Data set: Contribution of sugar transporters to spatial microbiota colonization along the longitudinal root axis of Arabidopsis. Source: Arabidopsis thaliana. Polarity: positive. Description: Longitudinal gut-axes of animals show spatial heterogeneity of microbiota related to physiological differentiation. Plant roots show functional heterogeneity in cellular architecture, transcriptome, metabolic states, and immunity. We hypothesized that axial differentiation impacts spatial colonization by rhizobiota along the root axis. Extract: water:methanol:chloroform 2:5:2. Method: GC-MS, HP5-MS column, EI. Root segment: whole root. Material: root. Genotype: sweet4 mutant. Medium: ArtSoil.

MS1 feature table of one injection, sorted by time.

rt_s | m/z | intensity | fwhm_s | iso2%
920 | 345.1 | 2.1e3 | 2 | -
920 | 317.0 | 2.0e3 | 1 | -
920 | 245.1 | 1.9e3 | 2 | -
920 | 221.1 | 3.5e3 | 2 | -
920 | 435.2 | 2.7e3 | 2 | -
920 | 306.1 | 2.3e3 | 2 | -
923 | 291.1 | 4.4e3 | 2 | -
923 | 247.1 | 2.3e3 | 2 | -
926 | 175.1 | 3.6e3 | 2 | -
926 | 237.1 | 5.8e3 | 2 | 12
926 | 333.1 | 4.3e3 | 2 | 15
926 | 348.2 | 3.6e3 | 2 | 16
926 | 203.1 | 2.6e3 | 2 | -
926 | 423.2 | 2.5e3 | 2 | -
926 | 263.1 | 2.1e3 | 2 | -
927 | 161.0 | 2.5e3 | 2 | -
927 | 382.2 | 2.2e3 | 2 | -
927 | 201.1 | 2.8e3 | 5 | -
928 | 211.0 | 5.7e3 | 2 | -
928 | 243.0 | 3.5e3 | 2 | -
928 | 340.0 | 2.7e3 | 2 | -
930 | 327.0 | 2.8e3 | 2 | -
931 | 230.1 | 2.5e3 | 5 | -
931 | 161.0 | 3.9e3 | 2 | -
932 | 117.0 | 1.6e4 | 3 | -
932 | 116.0 | 8.0e3 | 2 | -
932 | 361.2 | 4.9e3 | 2 | 20
933 | 286.2 | 8.5e3 | 2 | 8
933 | 191.0 | 9.2e3 | 3 | 18
933 | 157.0 | 8.3e3 | 2 | 15
933 | 245.1 | 3.4e3 | 2 | -
933 | 220.0 | 3.3e3 | 2 | -
933 | 189.0 | 1.4e4 | 2 | -
933 | 307.1 | 1.2e4 | 2 | 12
933 | 277.1 | 1.2e4 | 2 | 19
933 | 204.1 | 1.1e4 | 2 | -
933 | 359.1 | 1.1e4 | 2 | -
933 | 129.0 | 9.8e3 | 2 | -
933 | 435.2 | 7.8e3 | 2 | -
933 | 229.1 | 7.3e3 | 2 | -
933 | 331.1 | 7.0e3 | 2 | -
933 | 143.0 | 6.4e3 | 2 | -
933 | 345.1 | 4.6e3 | 2 | 25
933 | 291.1 | 4.4e3 | 2 | -
933 | 190.0 | 4.1e3 | 2 | -
933 | 102.0 | 2.7e3 | 2 | -
933 | 332.1 | 2.7e3 | 2 | -
933 | 231.0 | 2.6e3 | 3 | -
933 | 405.1 | 2.2e3 | 2 | -
933 | 407.2 | 2.0e3 | 2 | 28
933 | 433.2 | 1.2e4 | 2 | -
933 | 423.2 | 2.8e3 | 2 | -
933 | 406.1 | 2.0e3 | 2 | -
935 | 297.1 | 2.5e3 | 3 | -
935 | 270.2 | 3.9e3 | 2 | -
935 | 295.1 | 3.9e3 | 4 | -
935 | 221.1 | 7.6e3 | 4 | -
935 | 281.0 | 3.7e3 | 2 | -
936 | 140.0 | 1.2e4 | 2 | -
936 | 246.1 | 3.9e3 | 2 | -
936 | 290.1 | 2.5e3 | 2 | -
938 | 134.0 | 1.8e4 | 2 | -
938 | 171.1 | 1.5e4 | 2 | -
938 | 105.0 | 1.3e4 | 2 | -
938 | 111.1 | 1.3e4 | 2 | -
938 | 71.1 | 1.2e4 | 2 | -
938 | 89.0 | 1.2e4 | 2 | -
938 | 85.1 | 9.5e3 | 2 | -
938 | 227.1 | 9.5e3 | 2 | -
938 | 99.1 | 9.4e3 | 2 | -
938 | 70.1 | 7.5e3 | 2 | -
938 | 93.0 | 6.5e3 | 2 | -
938 | 327.2 | 5.2e3 | 2 | -
938 | 195.2 | 5.1e3 | 2 | -
938 | 121.1 | 4.9e3 | 2 | -
938 | 96.1 | 4.5e3 | 2 | -
938 | 258.1 | 4.1e3 | 2 | -
938 | 144.1 | 4.1e3 | 1 | -
938 | 86.0 | 4.1e3 | 2 | -
938 | 82.0 | 3.8e3 | 2 | -
938 | 123.1 | 3.4e3 | 2 | -
938 | 110.1 | 2.6e3 | 2 | -
938 | 209.1 | 2.4e3 | 2 | -
938 | 141.0 | 2.3e3 | 2 | -
938 | 168.1 | 2.1e3 | 2 | -
938 | 175.0 | 2.1e3 | 3 | -
938 | 196.1 | 2.0e3 | 1 | -
938 | 214.1 | 1.9e3 | 1 | -
938 | 229.1 | 1.6e4 | 2 | -
938 | 67.1 | 1.4e4 | 2 | -
938 | 72.1 | 1.4e4 | 2 | -
938 | 257.2 | 1.3e4 | 2 | -
938 | 271.2 | 1.3e4 | 2 | 12
938 | 61.0 | 1.1e4 | 2 | 8
938 | 84.1 | 1.1e4 | 2 | -
938 | 299.2 | 1.0e4 | 2 | 12
938 | 109.1 | 1.0e4 | 2 | -
938 | 215.1 | 8.5e3 | 2 | -
938 | 112.1 | 8.1e3 | 2 | -
938 | 188.1 | 8.0e3 | 2 | -
938 | 241.1 | 7.2e3 | 2 | -
938 | 173.1 | 7.1e3 | 2 | -
938 | 157.0 | 6.9e3 | 2 | -
938 | 135.1 | 6.7e3 | 2 | -
938 | 213.1 | 6.3e3 | 2 | -
938 | 199.1 | 6.0e3 | 2 | -
938 | 101.0 | 5.8e3 | 2 | -
938 | 230.1 | 5.4e3 | 2 | -
938 | 283.2 | 5.4e3 | 2 | -
938 | 115.0 | 5.2e3 | 2 | -
938 | 174.0 | 5.1e3 | 2 | -
938 | 107.0 | 5.0e3 | 2 | -
938 | 125.1 | 4.9e3 | 1 | -
938 | 216.1 | 4.3e3 | 3 | -
938 | 68.1 | 4.3e3 | 2 | -
938 | 154.1 | 4.3e3 | 2 | -
938 | 255.1 | 4.2e3 | 2 | -
938 | 91.0 | 4.0e3 | 2 | -
938 | 87.0 | 3.7e3 | 2 | -
938 | 172.1 | 3.6e3 | 2 | -
938 | 139.1 | 3.2e3 | 2 | -
938 | 311.2 | 3.0e3 | 2 | -
938 | 182.1 | 2.8e3 | 2 | -
938 | 153.0 | 2.8e3 | 2 | -
938 | 88.0 | 2.2e3 | 2 | -
938 | 137.1 | 1.9e3 | 2 | -
938 | 204.1 | 1.0e4 | 2 | -
938 | 169.0 | 6.6e3 | 2 | -
938 | 191.0 | 6.2e3 | 2 | -
938 | 231.1 | 3.7e3 | 2 | -
938 | 155.0 | 3.3e3 | 2 | -
938 | 331.1 | 3.3e3 | 3 | -
938 | 113.0 | 3.1e3 | 2 | -
938 | 259.1 | 2.7e3 | 3 | -
938 | 163.0 | 2.5e3 | 2 | -
938 | 183.0 | 2.0e3 | 2 | -
938 | 167.0 | 2.0e3 | 2 | -
938 | 162.0 | 2.0e3 | 2 | -
942 | 282.2 | 4.1e3 | 2 | 11
942 | 277.1 | 2.4e3 | 2 | -
942 | 320.1 | 2.5e3 | 2 | -
942 | 292.1 | 7.2e3 | 2 | 17
942 | 306.1 | 2.8e3 | 3 | -
943 | 333.1 | 8.3e3 | 2 | 22
943 | 305.1 | 7.7e3 | 3 | -
943 | 319.1 | 6.6e3 | 4 | -
943 | 318.1 | 2.4e3 | 2 | -
944 | 201.1 | 2.9e3 | 2 | -
944 | 264.1 | 4.4e3 | 2 | -
944 | 206.0 | 3.7e3 | 2 | -
944 | 204.1 | 1.2e4 | 2 | -
944 | 234.0 | 6.9e3 | 2 | -
944 | 220.0 | 2.5e3 | 3 | -
945 | 146.1 | 2.2e3 | 1 | -
947 | 143.0 | 3.9e3 | 3 | -
948 | 144.0 | 3.6e3 | 2 | -
948 | 232.0 | 2.6e3 | 2 | -
952 | 289.1 | 2.0e3 | 2 | -
952 | 200.0 | 2.0e3 | 2 | -
953 | 339.1 | 2.4e3 | 1 | -
953 | 221.0 | 7.7e3 | 2 | 13
953 | 156.0 | 5.2e3 | 2 | -
953 | 354.1 | 3.8e3 | 1 | 14
953 | 155.0 | 3.5e3 | 2 | -
955 | 333.1 | 6.1e3 | 2 | -
955 | 292.1 | 3.1e3 | 2 | -
956 | 174.0 | 3.1e3 | 2 | -
956 | 101.0 | 6.7e3 | 3 | -
957 | 100.0 | 1.5e4 | 3 | -
957 | 359.1 | 9.3e3 | 2 | -
957 | 374.2 | 7.7e3 | 2 | 25
957 | 116.0 | 5.4e3 | 3 | -
957 | 188.1 | 4.0e3 | 2 | -
957 | 99.0 | 2.7e3 | 7 | -
957 | 173.0 | 5.4e3 | 3 | -
957 | 171.0 | 4.7e3 | 6 | -
957 | 172.0 | 3.3e3 | 3 | -
960 | 128.0 | 2.7e3 | 3 | -
960 | 213.1 | 4.8e3 | 2 | -
960 | 227.0 | 9.9e3 | 2 | -
960 | 130.0 | 8.2e3 | 3 | -
960 | 142.0 | 3.5e3 | 3 | -
960 | 89.0 | 3.5e3 | 3 | -
960 | 215.0 | 3.5e3 | 12 | -
960 | 84.0 | 3.4e3 | 3 | -
960 | 188.0 | 3.2e3 | 2 | -
960 | 115.0 | 3.2e3 | 12 | -
960 | 170.0 | 2.9e3 | 2 | -
960 | 216.1 | 2.9e3 | 4 | -
960 | 185.0 | 2.8e3 | 2 | -
960 | 257.1 | 8.3e3 | 3 | -
960 | 186.0 | 6.3e3 | 2 | -
960 | 202.0 | 5.7e3 | 2 | -
960 | 158.1 | 5.3e3 | 2 | -
960 | 102.0 | 3.3e3 | 3 | -
960 | 132.0 | 3.3e3 | 3 | -
960 | 241.0 | 2.1e3 | 2 | -
960 | 383.1 | 4.7e3 | 2 | -
960 | 232.1 | 4.6e3 | 2 | -
960 | 156.0 | 2.8e3 | 2 | -
